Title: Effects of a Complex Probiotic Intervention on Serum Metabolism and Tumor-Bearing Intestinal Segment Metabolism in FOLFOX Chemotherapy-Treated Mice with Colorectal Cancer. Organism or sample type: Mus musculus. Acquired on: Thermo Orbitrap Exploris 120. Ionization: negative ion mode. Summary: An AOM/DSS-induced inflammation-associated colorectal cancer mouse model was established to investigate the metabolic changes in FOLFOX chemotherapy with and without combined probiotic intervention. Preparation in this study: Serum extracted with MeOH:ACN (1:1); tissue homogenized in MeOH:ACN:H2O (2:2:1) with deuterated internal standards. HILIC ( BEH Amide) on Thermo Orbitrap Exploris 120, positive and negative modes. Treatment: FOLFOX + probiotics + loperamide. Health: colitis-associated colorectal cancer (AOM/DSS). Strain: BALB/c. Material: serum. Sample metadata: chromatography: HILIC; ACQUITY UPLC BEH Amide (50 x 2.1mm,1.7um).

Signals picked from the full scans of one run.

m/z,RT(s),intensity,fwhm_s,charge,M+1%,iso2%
141.016,7,2.7e6,5,-,-,-
141.016,12,3.7e6,4,-,-,-
465.303,13,2.3e9,3,1,30,3
188.985,13,3.5e8,3,1,6,4
201.022,13,9.2e7,3,1,8,5
477.302,13,4.8e7,3,1,26,-
493.334,13,4.7e7,2,1,30,-
117.020,13,4.6e7,3,-,-,-
349.001,13,4.0e7,2,1,18,-
204.980,13,3.8e7,3,-,-,-
463.287,13,2.0e7,3,1,21,-
335.058,13,1.6e7,2,-,-,-
337.037,13,1.1e7,4,1,16,-
293.178,13,8.2e6,2,-,-,-
109.029,13,5.7e6,4,-,-,-
309.173,13,5.7e6,2,-,-,-
245.011,13,3.3e6,4,-,-,-
172.991,14,8.9e8,3,1,7,4
321.042,14,3.3e8,3,1,17,4
187.006,14,1.9e8,3,1,9,5
479.318,14,8.1e7,3,1,32,-
203.001,14,6.0e7,4,1,7,5
333.006,14,4.6e7,3,-,-,-
265.147,14,2.5e7,3,-,-,-
153.019,14,1.8e7,2,-,-,-
93.034,14,1.5e7,3,-,-,-
363.017,14,1.2e7,3,-,-,-
353.032,14,1.1e7,3,-,-,-
491.318,14,1.1e7,3,-,-,-
245.048,14,7.3e6,3,-,-,-
173.990,14,6.6e6,3,-,-,-
293.015,14,4.2e6,4,-,-,-
353.199,14,3.2e6,2,-,-,-
311.167,14,2.8e8,3,1,18,4
325.183,14,1.5e8,3,1,20,-
297.152,14,1.1e8,3,1,17,4
339.198,14,7.4e7,3,1,23,-
187.041,14,2.9e7,3,-,-,-
678.311,14,1.7e7,2,-,-,-
186.045,14,7.3e6,3,-,-,-
481.297,14,5.3e6,3,-,-,-
509.328,14,3.3e6,4,-,-,-
212.001,15,2.8e9,3,1,8,4
188.001,15,3.3e7,3,1,5,6
425.010,15,2.1e7,2,-,-,-
79.957,15,1.2e7,3,-,-,-
462.966,15,8.5e6,5,1,15,-
126.904,15,6.8e6,3,-,-,-
79.955,15,6.7e6,3,-,-,-
132.045,15,6.0e6,3,-,-,-
301.037,15,3.8e6,3,-,-,-
303.052,15,3.5e6,3,-,-,-
208.077,15,3.5e6,2,-,-,-
447.995,15,3.3e6,2,-,-,-
295.136,15,2.8e6,2,-,-,-
217.017,16,2.2e7,5,-,-,-
677.533,16,2.0e7,2,-,-,-
602.444,16,2.0e7,2,1,36,-
112.985,16,1.5e7,3,-,-,-
223.027,16,1.4e7,3,-,-,-
679.548,16,1.4e7,3,-,-,-
653.533,16,1.2e7,2,-,-,-
588.464,16,1.2e7,3,-,-,-
616.459,16,1.2e7,3,1,42,-
239.059,16,1.1e7,3,-,-,-
218.996,16,9.6e6,4,-,-,-
313.077,16,8.2e6,3,-,-,-
165.040,16,8.0e6,3,-,-,-
984.737,16,7.7e6,2,1,67,-
986.751,16,6.6e6,3,1,59,-
470.068,16,6.6e6,3,-,-,-
1010.753,16,6.1e6,2,1,58,-
425.162,16,5.6e6,2,-,-,-
498.099,16,5.6e6,3,-,-,-
1012.768,16,5.5e6,3,1,64,-
445.367,16,3.8e6,2,-,-,-
227.996,16,3.8e6,5,-,-,-
261.006,16,3.3e6,3,-,-,-
206.996,16,3.1e6,3,-,-,-
294.004,16,2.5e6,3,-,-,-
653.298,16,4.2e7,3,1,35,-
141.016,16,3.8e6,3,-,-,-
257.138,16,2.9e6,3,-,-,-
181.991,17,6.9e7,3,-,-,-
239.128,17,6.0e7,2,-,-,-
195.138,17,4.7e7,2,-,-,-
413.195,17,1.3e7,2,-,-,-
203.996,17,9.6e6,3,-,-,-
233.011,17,6.9e6,4,-,-,-
281.247,18,2.1e9,6,1,19,-
327.231,18,4.3e8,2,1,23,-
303.232,18,2.1e8,2,1,21,-
329.247,18,8.0e7,2,1,21,-
137.024,18,6.7e7,2,1,9,-
309.278,18,6.4e7,6,1,21,-
295.226,18,6.1e7,2,-,-,-
305.247,18,6.1e7,3,1,19,-
562.490,18,5.0e7,2,-,-,-
307.263,18,3.8e7,7,1,24,-
331.263,18,3.6e7,2,1,26,-
335.221,18,2.7e7,3,-,-,-
536.475,18,2.4e7,3,-,-,-
297.242,18,1.9e7,2,-,-,-
311.294,18,1.8e7,6,-,-,-
297.279,18,1.6e7,7,1,18,-
295.262,18,1.0e7,7,-,-,-
270.251,18,8.8e6,7,-,-,-
774.539,18,8.4e6,2,1,62,-
344.152,18,8.4e6,3,-,-,-
747.511,18,6.5e6,2,-,-,-
778.571,18,3.7e6,5,-,-,-
237.148,18,2.9e6,3,-,-,-
157.123,18,2.6e6,4,-,-,-
723.514,18,2.2e6,5,-,-,-
816.572,19,3.5e7,3,1,49,-
844.603,19,2.1e7,3,1,53,-
840.572,19,7.7e6,3,-,-,-
842.587,19,6.2e6,2,-,-,-
864.572,19,5.3e6,2,-,-,-
847.577,20,1.0e7,2,-,-,-
1040.818,20,5.5e6,4,-,-,-
820.550,20,5.2e6,2,-,-,-
1066.834,20,5.4e6,3,1,58,-
1036.790,20,4.5e6,5,1,74,-
427.268,20,2.6e6,4,-,-,-
429.284,20,2.3e6,5,-,-,-
363.250,20,2.2e6,4,-,-,-
377.235,21,1.0e7,3,1,20,-
1038.804,21,7.1e6,4,-,-,-
1064.820,21,5.5e6,4,1,62,-
249.006,21,5.3e6,5,-,-,-
379.251,21,2.9e6,3,-,-,-
1062.805,21,2.3e6,4,-,-,-
254.980,22,4.0e7,2,-,-,-
375.219,22,9.4e6,3,1,21,-
204.980,22,8.3e6,4,-,-,-
583.469,22,8.3e6,3,1,36,-
585.485,22,8.0e6,4,1,35,-
148.972,22,6.6e6,3,-,-,-
281.274,22,3.6e6,3,-,-,-
335.078,22,3.4e6,5,-,-,-
312.298,22,2.3e6,6,-,-,-
627.460,22,2.1e6,2,-,-,-
283.263,22,5.2e8,7,1,19,2
327.231,22,3.4e8,3,1,23,2
561.486,22,8.8e7,3,1,38,-
563.502,22,6.1e7,3,1,43,-
565.518,22,2.1e7,3,1,43,-
607.471,22,6.6e6,3,-,-,-
609.486,22,6.4e6,3,-,-,-
631.469,22,5.7e6,3,-,-,-
587.501,22,5.3e6,3,1,37,-
589.517,22,4.6e6,3,-,-,-
581.453,22,3.4e6,6,1,38,-
141.965,22,2.9e6,3,-,-,-
611.501,22,2.9e6,3,-,-,-
182.045,22,2.7e6,6,-,-,-
629.452,22,2.1e6,3,-,-,-
279.232,23,2.4e9,7,1,19,-
255.232,23,1.8e9,3,1,17,2
277.216,23,1.5e8,3,1,20,11
253.216,23,1.4e8,4,1,17,8
559.471,23,6.1e7,3,1,42,-
535.471,23,5.7e7,3,-,-,-
511.471,23,3.9e7,3,1,36,-
269.247,23,3.1e7,7,-,-,-
267.232,23,1.9e7,7,1,22,-
539.503,23,1.6e7,3,1,49,-
344.152,23,1.1e7,3,-,-,-
557.455,23,1.0e7,3,1,40,-
533.455,23,9.4e6,3,1,29,-
263.022,23,8.5e6,3,-,-,-
167.061,23,5.7e6,3,-,-,-
427.178,23,4.3e6,3,-,-,-
275.200,23,3.6e6,3,-,-,-
549.487,23,2.5e6,3,-,-,-
227.201,24,8.1e7,3,1,14,-
241.216,24,2.8e7,3,1,14,-
341.211,24,2.6e7,3,-,-,-
171.056,24,9.5e6,3,-,-,-
351.219,24,9.2e6,6,1,14,-
231.113,24,9.1e6,2,-,-,-
251.201,24,7.4e6,3,-,-,-
225.185,24,5.8e6,3,-,-,-
239.200,24,3.6e6,3,-,-,-
133.991,24,3.0e6,5,-,-,-
403.268,24,2.6e6,7,-,-,-
215.001,24,2.3e6,11,-,-,-
343.226,24,3.3e8,2,1,24,-
345.242,24,1.2e8,3,1,24,-
317.211,24,1.0e8,3,1,24,-
347.258,24,4.6e7,2,-,-,-
237.148,24,3.1e7,2,-,-,-
325.216,24,7.9e6,3,-,-,-
315.195,24,3.0e6,3,-,-,-
763.507,24,2.9e6,3,-,-,-
197.154,24,2.3e6,5,-,-,-
319.227,25,2.1e9,2,1,21,2
639.460,25,2.0e8,2,-,-,-
321.242,25,4.5e7,2,1,25,-
301.216,25,3.6e7,2,1,20,-
661.442,25,2.6e7,2,-,-,-
293.211,25,1.7e7,3,1,17,-
883.530,25,1.7e7,2,1,44,17
299.258,25,1.0e7,3,-,-,-
248.079,25,7.9e6,2,-,-,-
222.991,25,7.0e6,3,-,-,-
309.170,25,5.8e6,2,-,-,-
331.190,25,4.7e6,5,-,-,-
149.024,25,4.5e6,2,-,-,-
115.039,25,4.4e6,2,-,-,-
223.133,25,3.6e6,2,-,-,-
1104.816,25,3.5e6,2,1,43,-
855.498,25,3.4e6,2,-,-,-
859.530,25,3.3e6,2,-,-,-
401.229,25,2.3e6,3,-,-,-
129.055,26,2.8e8,3,1,6,-
295.227,26,1.2e8,2,1,20,2
335.221,26,8.3e7,2,1,19,-
157.123,26,5.6e7,3,-,-,-
297.242,26,4.4e7,2,1,20,-
279.195,26,1.7e7,3,1,19,-
221.154,26,8.0e6,3,-,-,-
269.211,26,7.9e6,4,1,13,-
361.237,26,6.1e6,3,-,-,-
655.455,26,4.8e6,2,-,-,-
309.206,26,4.2e6,3,-,-,-
265.180,26,2.4e6,4,-,-,-
169.123,26,2.4e6,2,-,-,-
281.211,26,2.1e6,3,-,-,-
447.133,26,1.5e7,2,-,-,-
239.164,26,1.0e7,4,1,16,-
158.201,26,9.2e6,2,-,-,-
337.237,26,7.4e6,3,1,25,-
333.206,26,6.7e6,3,-,-,-
431.209,26,6.7e6,3,1,24,-
143.107,26,6.2e6,3,-,-,-
187.133,26,4.4e6,2,-,-,-
183.102,26,3.9e6,5,-,-,-
449.149,26,2.7e6,4,-,-,-
311.221,27,9.2e6,3,1,18,-
267.195,27,7.4e6,4,1,16,-
233.117,27,5.1e6,3,-,-,-
229.057,27,2.3e6,2,-,-,-
243.195,27,2.3e6,3,-,-,-
297.133,28,2.4e7,3,1,16,2
357.154,28,5.4e6,3,1,21,-
251.128,28,4.7e6,3,-,-,-
379.057,28,4.2e6,3,1,18,-
761.579,28,3.8e6,7,1,42,10
213.149,28,2.8e6,3,-,-,-
80.916,28,1.1e8,3,-,-,-
78.919,28,9.7e7,3,-,-,-
202.050,28,1.8e7,3,1,12,-
313.237,28,1.3e7,5,1,19,-
377.059,28,4.1e6,3,-,-,-
864.508,28,2.6e6,4,1,48,109
838.477,28,2.2e6,4,1,47,-
215.164,28,2.1e6,3,-,-,-
115.040,29,6.5e7,5,1,5,1
207.102,30,1.1e7,3,1,13,-
253.143,30,4.3e6,6,1,17,-
315.253,31,7.0e6,3,1,19,-
876.608,32,5.5e6,3,1,51,-
183.065,32,5.0e6,7,1,11,-
906.660,32,3.9e6,3,-,-,-
904.640,32,3.5e6,3,1,60,-
880.643,32,3.1e6,3,1,55,-
141.016,32,2.8e6,9,-,-,-
113.024,32,2.7e6,3,-,-,-
852.609,32,5.0e6,3,1,62,-
848.577,32,4.4e6,3,1,27,-
187.133,32,3.1e6,3,-,-,-
878.629,32,2.9e6,3,1,59,-
850.593,32,2.3e6,3,1,68,-
882.659,32,2.3e6,3,-,-,-
868.603,33,9.6e7,3,1,54,22
892.603,33,4.3e7,3,1,55,27
802.572,33,1.9e7,3,1,52,-
890.587,33,1.4e7,3,1,49,-
149.060,33,8.9e6,9,1,10,-
824.577,33,7.0e6,3,1,48,-
96.512,33,3.8e6,3,-,-,-
871.579,33,3.0e6,3,1,57,21
882.614,33,3.0e6,3,1,57,13
115.076,33,2.9e6,3,-,-,-
878.582,33,2.4e6,3,1,54,-
888.572,33,2.4e6,3,1,61,-
800.555,33,2.3e6,4,1,47,-
255.087,33,2.1e6,4,2,28,-
96.623,33,2.1e6,3,-,-,-
774.541,34,8.1e7,3,1,48,-
864.572,34,7.7e7,3,1,52,-
111.019,34,3.5e7,3,1,4,-
248.079,34,1.7e7,7,2,27,-
804.586,34,1.6e7,4,1,50,-
772.525,34,1.2e7,3,1,52,-
854.584,34,4.6e6,3,1,50,-
86.060,34,3.4e6,3,-,-,-
826.594,34,3.2e6,3,1,45,83
96.064,34,3.1e6,3,-,-,-
843.548,34,2.6e6,4,-,-,-
840.572,34,9.4e7,3,1,50,-
746.510,34,8.7e7,3,1,49,-
750.541,34,7.9e7,3,1,48,-
776.555,34,4.8e7,3,1,43,-
778.571,34,2.8e7,4,1,48,-
780.587,34,1.8e7,4,1,42,-
858.618,34,5.9e6,3,1,50,22
87.008,34,4.3e6,4,-,-,-
760.525,34,4.1e6,3,1,47,-
93.397,34,3.8e6,3,-,-,-
82.946,34,3.7e6,3,-,-,-
736.525,34,3.4e6,3,1,41,-
83.394,34,3.2e6,3,-,-,-
928.587,34,2.5e6,3,1,38,-
808.617,34,2.3e6,5,1,39,-
900.555,34,2.2e6,3,1,55,-
844.603,35,1.4e8,4,1,51,19
722.510,35,6.1e7,3,1,44,21
842.587,35,4.4e7,4,1,51,-
748.524,35,3.8e7,4,1,43,-
93.845,35,5.7e6,4,-,-,-
788.518,35,5.6e6,3,1,45,-
90.730,35,4.5e6,3,-,-,-
786.505,35,4.1e6,3,1,43,-
847.579,35,3.8e6,4,-,-,-
93.957,35,2.9e6,4,-,-,-
80.279,35,2.6e6,3,-,-,-
720.494,35,2.1e6,5,1,41,-
830.587,36,7.9e6,5,1,53,-
790.533,36,4.7e6,5,1,50,-
265.107,36,2.3e6,5,-,-,-
814.557,36,2.4e6,5,1,43,-
90.954,36,2.1e6,5,-,-,-
816.573,37,2.6e8,5,1,48,-
819.549,37,7.1e6,5,1,55,-
90.842,37,5.3e6,5,-,-,-
241.071,37,2.5e6,8,2,26,-
792.574,38,1.7e7,5,1,43,16
728.556,38,3.3e7,3,1,44,25
742.536,38,3.0e7,3,1,47,26
716.520,38,2.9e7,3,1,43,11
700.525,38,2.5e7,3,1,39,29
726.541,38,2.4e7,5,1,43,-
698.510,38,2.3e7,4,1,42,-
714.505,38,1.9e7,3,1,44,-
740.520,38,1.7e7,3,1,47,-
738.504,38,1.7e7,3,1,46,-
766.535,38,1.6e7,5,1,51,22
762.504,38,1.3e7,5,1,47,-
764.519,38,1.2e7,5,1,46,-
756.588,38,1.1e7,3,1,46,23
271.190,38,7.3e6,3,1,17,-
754.570,38,6.7e6,6,1,45,-
165.055,38,6.6e6,5,1,11,-
782.598,38,3.5e6,7,1,37,-
101.024,38,3.5e6,9,-,-,-
255.232,39,3.2e7,5,-,-,-
281.247,39,2.4e7,5,1,19,-
188.071,39,1.3e7,3,-,-,-
283.263,39,1.1e7,5,1,22,-
333.206,39,6.7e6,3,1,20,-
171.102,39,5.9e6,3,1,11,-
287.221,39,5.2e6,3,1,17,-
335.221,39,5.2e6,3,1,24,-
285.206,39,4.6e6,3,-,-,-
280.235,39,4.6e6,5,-,-,-
121.029,40,9.6e6,4,1,8,-
159.102,40,6.6e6,5,1,8,-
122.975,40,4.0e6,38,-,-,-
94.980,40,3.2e6,7,-,-,-
99.008,40,2.9e6,7,-,-,-
201.149,40,2.7e6,4,-,-,-
113.024,40,2.6e7,7,1,6,-
131.034,40,1.3e7,7,1,6,-
89.024,40,1.0e7,9,1,4,-
177.040,40,8.4e6,7,1,8,65
149.045,40,7.0e6,7,1,6,-
85.029,40,6.3e6,7,1,5,-
498.288,40,6.0e6,7,1,34,-
71.013,40,4.7e6,7,-,-,-
250.111,40,3.8e6,5,1,12,-
117.019,40,2.6e6,7,-,-,-
934.596,40,2.1e6,5,1,57,58
227.066,41,1.1e7,4,1,10,-
459.295,41,4.2e6,5,1,26,-
131.071,41,4.1e6,8,1,16,-
287.087,41,4.0e6,3,1,13,-
457.279,41,3.9e6,5,1,24,-
433.279,41,3.2e6,6,1,28,-
257.175,42,5.0e6,6,1,16,-
225.112,42,2.5e6,6,1,13,-
509.287,42,2.9e6,13,1,33,-
242.175,43,6.9e6,5,1,14,-
141.016,43,3.4e6,6,-,-,-
213.016,43,2.6e6,11,-,-,-
87.008,44,4.7e7,2,-,-,-
507.271,44,2.1e6,21,-,-,-
265.055,45,8.0e6,11,1,11,2
